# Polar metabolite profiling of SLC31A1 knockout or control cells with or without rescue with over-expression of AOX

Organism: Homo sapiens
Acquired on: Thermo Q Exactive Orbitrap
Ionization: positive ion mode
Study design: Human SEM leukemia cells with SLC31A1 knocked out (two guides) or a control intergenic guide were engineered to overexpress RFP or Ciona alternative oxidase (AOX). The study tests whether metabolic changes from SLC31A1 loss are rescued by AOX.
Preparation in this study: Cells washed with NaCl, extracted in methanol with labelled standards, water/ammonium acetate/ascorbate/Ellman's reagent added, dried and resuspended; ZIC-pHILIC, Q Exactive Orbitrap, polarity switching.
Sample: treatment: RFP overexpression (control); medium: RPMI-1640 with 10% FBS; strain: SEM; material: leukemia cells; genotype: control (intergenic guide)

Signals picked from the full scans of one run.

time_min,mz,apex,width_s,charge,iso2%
1.51,904.586,2.8e6,9,1,26
1.51,838.550,7.8e5,11,1,-
1.51,836.535,6.9e5,11,1,-
1.51,627.530,6.8e5,11,1,18
1.51,788.538,5.5e5,9,1,-
1.51,762.521,5.5e5,9,1,-
1.51,812.539,5.0e5,11,1,-
1.51,840.565,4.8e5,11,1,24
1.51,887.558,4.5e5,11,1,29
1.54,790.554,2.3e6,9,1,29
1.54,902.570,7.5e5,9,1,-
1.54,902.389,7.1e5,9,1,20
1.54,538.520,5.2e5,10,1,-
1.56,474.008,8.8e5,13,1,17
1.56,84.507,7.2e5,21,-,-
1.56,680.473,4.7e5,13,1,-
1.56,442.036,4.4e5,13,1,-
1.58,768.545,3.7e6,24,1,22
1.58,834.596,3.5e6,16,1,-
1.58,832.581,3.3e6,15,1,-
1.58,806.564,3.1e6,13,1,-
1.58,391.283,3.1e6,15,1,-
1.58,836.606,2.9e6,19,1,-
1.58,752.550,1.8e6,31,1,19
1.58,724.523,1.8e6,15,1,21
1.58,766.530,1.7e6,12,1,-
1.58,744.550,1.4e6,27,1,-
1.58,780.546,1.2e6,12,1,-
1.58,750.534,1.1e6,15,1,-
1.58,792.583,1.1e6,15,1,-
1.58,87.399,9.7e5,6,-,-
1.58,149.023,9.5e5,18,1,-
1.58,856.576,8.0e5,12,1,-
1.58,858.591,7.3e5,15,1,-
1.58,830.565,6.6e5,15,1,-
1.58,794.561,6.3e5,19,1,-
1.58,700.566,6.1e5,12,1,-
1.58,860.607,5.8e5,15,-,-
1.58,793.550,5.4e5,12,-,-
1.58,854.561,5.4e5,15,1,-
1.58,740.519,5.3e5,13,1,-
1.58,86.951,4.2e5,16,-,-
1.61,810.595,1.1e7,19,1,-
1.61,808.579,1.1e7,15,1,-
1.61,782.562,8.7e6,16,1,-
1.61,434.311,3.0e6,16,1,4
1.61,794.599,2.7e6,19,1,-
1.61,796.614,2.5e6,27,1,-
1.61,756.545,1.2e6,15,1,-
1.61,343.153,8.1e5,16,1,-
1.61,399.249,7.7e5,15,1,-
1.61,796.577,7.1e5,15,1,-
1.61,184.073,6.9e5,25,-,-
1.61,89.842,5.1e5,15,-,-
1.61,90.066,4.9e5,7,-,-
1.61,312.325,4.3e5,10,-,-
1.63,393.285,1.4e7,12,1,3
1.63,758.561,1.1e7,18,1,-
1.63,376.258,7.2e6,12,1,3
1.63,784.577,6.3e6,18,1,-
1.63,768.582,3.0e6,18,1,-
1.63,163.075,2.0e6,22,1,-
1.63,730.534,1.8e6,15,1,-
1.63,772.577,1.6e6,19,1,-
1.63,352.159,1.1e6,12,1,-
1.63,766.566,1.1e6,15,1,-
1.63,704.519,9.2e5,16,1,-
1.63,716.553,7.2e5,19,1,-
1.63,360.180,6.3e5,10,1,-
1.63,820.616,6.0e5,19,1,-
1.63,84.284,5.6e5,18,-,-
1.63,118.065,4.7e5,25,-,-
1.66,760.576,3.5e7,25,1,13
1.66,786.594,2.4e7,24,1,-
1.66,732.549,1.8e7,19,1,21
1.66,149.060,9.2e6,21,1,-
1.66,706.532,3.6e6,18,1,10
1.66,315.122,3.5e6,22,1,-
1.66,332.148,3.4e6,21,1,-
1.66,718.569,2.9e6,22,1,-
1.66,746.565,2.6e6,31,1,14
1.66,84.508,1.7e6,22,-,-
1.66,311.185,1.4e6,15,1,-
1.66,774.592,1.2e6,30,1,-
1.66,87.399,1.1e6,18,-,-
1.66,81.394,8.8e5,19,-,-
1.66,718.533,8.4e5,24,1,-
1.66,84.620,8.0e5,24,-,-
1.66,87.511,5.7e5,24,-,-
1.66,692.552,5.2e5,22,1,-
1.66,773.617,4.4e5,36,-,-
1.68,744.586,1.3e6,27,1,-
1.68,171.138,5.3e5,27,-,-
1.68,800.609,4.8e5,28,1,-
1.68,530.288,4.3e5,13,1,-
1.71,83.060,1.1e6,9,-,-
1.71,701.552,1.0e6,15,1,-
1.73,703.569,7.3e6,22,1,12
1.73,746.602,2.8e6,34,1,16
1.73,720.583,7.7e5,34,1,-
1.73,862.619,6.5e5,22,1,-
1.76,814.626,1.4e6,34,1,-
1.76,772.613,8.5e5,31,-,-
1.76,309.226,4.6e5,24,-,-
1.76,675.536,4.4e5,15,1,-
1.81,788.608,9.4e6,48,1,13
1.81,524.371,1.3e6,13,1,5
1.81,251.185,7.6e5,28,1,-
1.81,798.627,5.6e5,37,1,-
1.83,496.339,6.3e5,13,1,-
1.93,774.629,6.1e5,52,-,-
1.95,228.196,1.7e6,60,1,-
1.98,264.078,7.7e5,25,1,33
2.03,335.105,2.2e6,22,-,-
2.03,160.043,1.6e6,24,-,-
2.03,176.071,8.6e5,24,-,-
2.11,226.180,2.1e6,27,1,-
2.11,459.067,1.7e6,14,1,8
2.11,244.190,1.3e6,27,1,-
2.21,249.134,2.4e6,12,1,-
2.26,184.060,7.7e5,11,-,-
2.26,445.051,4.6e5,11,1,-
2.26,222.032,4.2e5,11,-,-
2.28,813.678,5.0e5,51,1,21
2.31,239.066,6.8e6,9,1,-
2.31,238.082,3.2e6,9,1,-
2.31,192.159,2.2e6,11,1,-
2.31,239.149,1.5e6,9,1,-
2.31,325.102,9.8e5,11,1,-
2.31,404.074,9.2e5,8,1,-
2.31,348.064,9.0e5,44,1,-
2.31,256.175,4.3e5,11,-,-
2.41,195.123,4.3e6,32,1,-
2.43,121.076,9.2e5,32,-,-
2.48,167.081,1.3e7,24,1,-
2.56,138.091,7.2e5,30,1,-
2.58,366.074,2.0e6,24,1,4
2.61,151.096,2.1e6,29,1,-
2.61,168.123,6.5e5,29,-,-
2.63,124.063,9.7e5,37,1,-
2.71,166.097,3.5e7,6,-,-
2.73,393.285,1.0e6,17,1,-
2.73,376.258,5.2e5,17,1,-
2.73,332.148,4.5e5,16,-,-
2.73,315.122,4.3e5,16,-,-
2.76,149.060,1.1e6,16,1,-
2.76,144.982,8.6e5,42,-,-
2.76,183.076,7.7e5,12,-,-
2.76,417.020,7.3e5,25,1,9
2.78,102.055,2.4e6,12,1,-
2.81,166.097,4.2e7,7,-,-
2.81,167.081,1.3e7,10,-,-
2.81,190.098,3.3e6,36,1,-
2.81,169.097,1.2e6,38,1,-
2.83,256.093,2.1e6,22,1,-
2.83,155.081,1.9e6,18,1,-
2.83,123.055,1.0e6,15,1,-
2.83,200.055,6.4e5,18,1,-
2.96,335.105,6.4e5,16,1,-
2.98,160.043,5.0e5,18,-,-
3.01,313.102,5.5e5,22,1,-
3.08,166.097,4.9e7,21,1,-
3.08,149.071,5.6e6,43,1,-
3.08,594.040,1.8e6,16,1,13
3.08,466.906,1.2e6,22,1,18
3.08,249.134,8.5e5,16,1,-
3.08,125.071,6.4e5,72,-,-
3.08,459.067,4.8e5,16,1,-
3.11,167.095,5.7e5,37,-,-
3.13,878.871,9.7e5,15,1,31
3.16,873.915,1.4e6,21,1,32
3.16,238.082,9.8e5,15,-,-
3.16,192.159,5.9e5,15,1,-
3.18,83.060,1.3e6,87,-,-
3.18,139.087,7.4e5,16,1,-
3.20,137.071,1.2e6,21,1,-
3.20,186.076,6.0e5,41,1,-
3.23,101.071,1.9e7,16,1,-
3.23,289.091,2.5e6,16,1,-
3.23,127.039,2.1e6,16,1,-
3.23,201.087,6.6e5,16,1,-
3.23,290.087,4.2e5,16,-,-
3.25,185.092,4.6e7,24,1,1
3.25,450.932,3.1e6,21,1,13
3.28,83.060,1.4e6,18,1,-
3.28,477.949,1.2e6,44,1,18
3.30,170.081,1.5e6,15,1,-
3.33,195.076,6.2e5,72,1,-
3.35,359.107,1.2e6,18,1,-
3.38,167.081,7.9e6,34,-,-
3.38,203.103,1.2e6,21,1,-
3.38,113.071,6.5e5,16,-,-
3.40,239.066,2.4e6,52,1,-
3.40,174.076,6.2e5,21,1,-
3.47,232.154,1.1e6,22,1,-
3.47,410.939,5.5e5,56,1,14
3.50,445.977,2.7e7,62,1,12
3.50,841.941,6.9e5,43,1,26
3.50,127.087,6.8e5,21,1,-
3.65,83.060,1.2e6,38,-,-
3.67,83.060,1.1e6,6,-,-
3.70,172.060,6.9e5,25,1,-
3.74,213.087,1.8e6,62,-,-
3.77,257.077,3.0e7,59,1,1
3.77,180.087,2.8e6,40,1,-
3.84,343.112,4.3e6,29,-,-
3.84,143.081,6.5e5,6,-,-
3.87,74.060,4.4e5,16,-,-
3.92,344.116,6.1e5,32,-,-
3.94,130.050,1.1e6,18,1,-
3.97,157.097,4.2e5,27,-,-
4.06,143.082,1.7e6,18,1,-
4.09,136.062,6.5e5,19,1,-
4.14,89.997,4.5e5,29,-,-
4.19,289.055,5.2e6,19,1,3
4.24,114.066,7.6e5,19,1,-
4.26,117.085,5.7e5,18,-,-
4.33,148.060,2.8e6,16,-,-
4.33,89.997,4.9e5,10,-,-
4.41,83.060,1.1e6,28,-,-
4.56,89.997,5.6e5,13,-,-
4.63,809.973,1.7e7,55,1,25
4.63,415.007,9.1e6,75,-,-
4.63,415.999,4.2e6,81,-,-
4.63,413.982,5.8e5,56,-,-
4.63,413.976,4.2e5,75,1,-
4.70,414.004,5.1e7,83,-,-
4.70,166.086,5.0e6,25,1,1
4.70,378.967,7.0e5,72,-,-
4.70,417.003,6.9e5,80,-,-
4.70,175.110,5.5e5,24,-,-
4.73,176.113,7.1e6,25,-,-
4.73,129.105,3.8e6,25,-,-
4.75,120.081,1.9e6,15,1,-
4.75,201.087,8.9e5,41,-,-
4.75,88.076,5.6e5,13,1,-
4.80,202.071,7.0e5,27,-,-
4.83,83.060,1.1e6,10,-,-
4.93,220.118,2.9e6,81,1,1
5.02,173.092,2.4e6,24,1,-
5.05,129.105,1.4e6,33,-,-
5.10,89.997,5.8e5,18,-,-
5.12,544.033,4.9e5,71,-,-
5.15,83.060,1.3e6,19,-,-
5.15,247.092,7.0e5,37,1,-
5.15,144.982,6.9e5,106,-,-
5.20,415.097,1.5e6,22,1,4
5.20,431.091,1.3e6,24,1,5
5.20,92.110,7.2e5,7,-,-
5.20,353.115,6.5e5,24,1,5
5.27,301.048,1.8e6,31,1,4
5.27,192.087,1.4e6,35,1,-
5.27,166.086,1.2e6,21,-,-
5.32,166.097,2.3e6,22,-,-
5.32,148.060,2.0e6,12,-,-
5.42,166.097,2.6e6,6,-,-
5.49,204.123,1.8e6,25,1,-
5.49,148.060,1.6e6,21,-,-
5.52,263.076,1.7e6,32,1,3
5.52,245.065,7.8e5,31,1,-
5.62,120.066,7.1e6,10,-,-
5.66,231.097,2.1e6,50,1,-
5.71,118.086,1.8e7,24,1,-
5.71,120.065,1.1e7,9,-,-
5.74,132.102,1.4e7,46,1,1
5.74,102.055,9.0e6,9,-,-
5.74,86.096,3.6e6,28,1,-
5.76,139.119,9.3e6,46,-,-
5.76,92.110,1.6e6,21,-,-
5.81,102.055,1.0e7,4,-,-
5.81,143.081,7.1e5,18,-,-
5.89,516.037,4.4e5,46,1,-
5.89,90.055,4.3e5,34,-,-
5.91,138.049,1.2e6,7,-,-
5.96,138.076,4.3e5,41,-,-
5.98,102.055,2.1e7,15,-,-
6.03,188.071,1.8e6,22,1,-
6.06,203.103,8.0e6,27,1,17
6.06,143.082,1.2e6,19,-,-
6.08,102.055,2.1e7,9,1,1
6.08,133.032,1.5e6,24,1,4
6.08,548.011,5.4e5,29,1,13
6.11,150.058,3.7e6,24,1,6
6.11,83.060,1.3e6,114,-,-
6.11,119.082,7.7e5,41,1,-
6.13,156.072,7.6e6,25,-,-
6.13,138.049,2.4e6,22,1,5
6.20,184.108,1.7e6,55,1,-
6.20,159.076,5.4e5,22,1,-
6.25,141.066,5.9e5,21,1,-
6.28,286.139,4.8e5,6,-,-
6.50,102.128,4.8e5,28,1,-
6.53,815.932,4.6e5,65,-,-
6.55,134.081,1.4e6,21,1,-
6.60,814.929,1.3e6,80,-,-
6.63,418.960,1.3e6,75,1,8
6.65,202.119,8.8e5,42,1,-
6.68,166.097,1.7e6,7,1,-
6.70,158.154,8.0e5,21,1,-
6.75,203.139,4.3e5,22,1,-
6.80,120.066,2.3e7,25,1,1
6.82,245.076,1.2e6,18,1,-
6.82,273.072,6.3e5,15,-,-
6.85,257.077,1.1e7,16,1,1
6.85,358.123,7.9e5,18,1,-
6.85,157.061,7.4e5,15,1,-
6.87,222.097,6.4e6,21,1,1
6.87,139.050,1.4e6,18,1,-
6.87,303.081,1.4e6,16,1,11
6.87,276.071,9.3e5,18,1,21
6.87,124.063,7.0e5,16,-,-
6.90,275.087,6.2e6,27,1,-
6.90,118.086,3.8e6,21,1,-
6.90,387.102,7.7e5,19,-,-
6.90,72.081,4.8e5,13,-,-
6.92,124.100,2.8e6,15,-,-
6.92,77.091,6.7e5,13,-,-
6.95,88.112,1.0e6,21,1,-
6.97,202.071,1.2e6,18,1,-
6.97,184.060,6.9e5,27,1,-
6.97,124.087,4.5e5,31,-,-
7.00,122.084,1.0e7,7,-,-
7.00,116.066,5.4e5,7,-,-
7.07,116.071,1.0e8,18,1,1
7.07,263.076,2.6e7,25,1,2
7.07,122.084,1.4e7,12,-,-
7.07,245.065,8.5e6,24,1,1
7.07,117.074,5.8e6,16,1,-
7.07,221.113,2.7e6,60,-,-
7.07,70.065,2.4e6,18,1,-
7.07,75.076,6.4e5,16,-,-
7.07,121.081,4.5e5,18,-,-
7.12,378.138,7.1e6,16,1,4
7.12,384.152,7.5e5,16,1,-
7.12,115.039,5.6e5,25,-,-
7.19,285.058,1.1e6,28,-,-
7.27,192.108,7.9e6,15,-,-
7.27,182.081,6.5e6,15,1,-
7.27,136.076,1.9e6,15,1,-
7.27,174.085,1.9e6,15,-,-
7.27,165.055,1.7e6,15,1,-
7.27,454.176,5.5e5,13,1,-
7.27,123.044,5.1e5,15,1,-
7.27,127.076,4.5e5,15,-,-
7.27,227.055,4.4e5,22,-,-
7.27,191.105,4.3e5,13,-,-
7.29,256.093,3.6e7,18,1,1
7.29,212.103,3.9e6,16,1,-
7.29,262.092,2.9e6,18,1,-
7.29,145.100,1.8e6,15,-,-
7.29,130.068,6.9e5,15,-,-
7.29,444.149,4.8e5,13,1,-
7.32,382.133,1.0e6,49,1,-
7.32,171.076,7.8e5,18,1,20
7.32,150.076,4.9e5,22,-,-
7.34,189.087,1.7e6,15,1,-
7.34,170.092,1.3e6,46,-,-
7.44,206.102,5.3e5,18,1,-
7.49,120.066,9.4e6,20,-,-
7.49,234.097,7.1e5,73,-,-
7.49,230.027,4.3e5,44,-,-
7.52,280.102,5.5e5,63,1,-
7.57,162.113,5.7e6,15,1,-
7.62,156.029,8.0e5,15,1,-
7.62,230.113,5.7e5,21,1,-
7.65,274.103,3.3e6,49,1,-
7.67,146.118,1.9e6,17,1,-
7.67,329.061,8.8e5,12,1,6
7.72,229.082,4.8e5,36,1,-
7.75,375.091,7.2e5,21,1,-
7.77,252.108,6.9e5,51,-,-
7.85,203.066,4.8e6,12,1,-
7.85,185.056,1.8e6,10,1,-
7.85,276.071,1.8e6,30,1,-
7.85,175.108,1.1e6,13,1,-
7.85,137.035,6.8e5,10,-,-
7.87,166.053,4.0e6,7,1,6
7.87,198.089,8.0e5,12,-,-
7.87,167.045,7.8e5,12,-,-
7.87,243.047,4.6e5,16,-,-
7.90,214.071,1.9e6,13,1,-
7.92,172.067,7.7e5,13,-,-
7.92,248.076,5.1e5,52,-,-
7.95,247.092,2.3e6,27,1,-
7.95,323.011,4.8e5,15,-,-
7.97,472.109,6.4e5,9,1,-
7.97,192.043,6.1e5,21,-,-
7.97,303.049,4.7e5,9,-,-
7.99,247.058,3.6e6,12,1,-
7.99,438.099,1.2e6,10,1,-
8.02,713.062,2.5e6,9,1,84
8.02,711.065,2.0e6,9,-,-
8.02,204.087,1.1e6,27,1,-
8.02,217.082,9.3e5,10,-,-
8.02,269.040,7.4e5,10,-,-
8.02,130.050,7.1e5,24,-,-
8.02,84.044,6.5e5,30,-,-
8.02,171.113,6.2e5,260,-,-
8.02,244.081,4.6e5,16,-,-
8.04,192.050,9.7e7,22,1,1
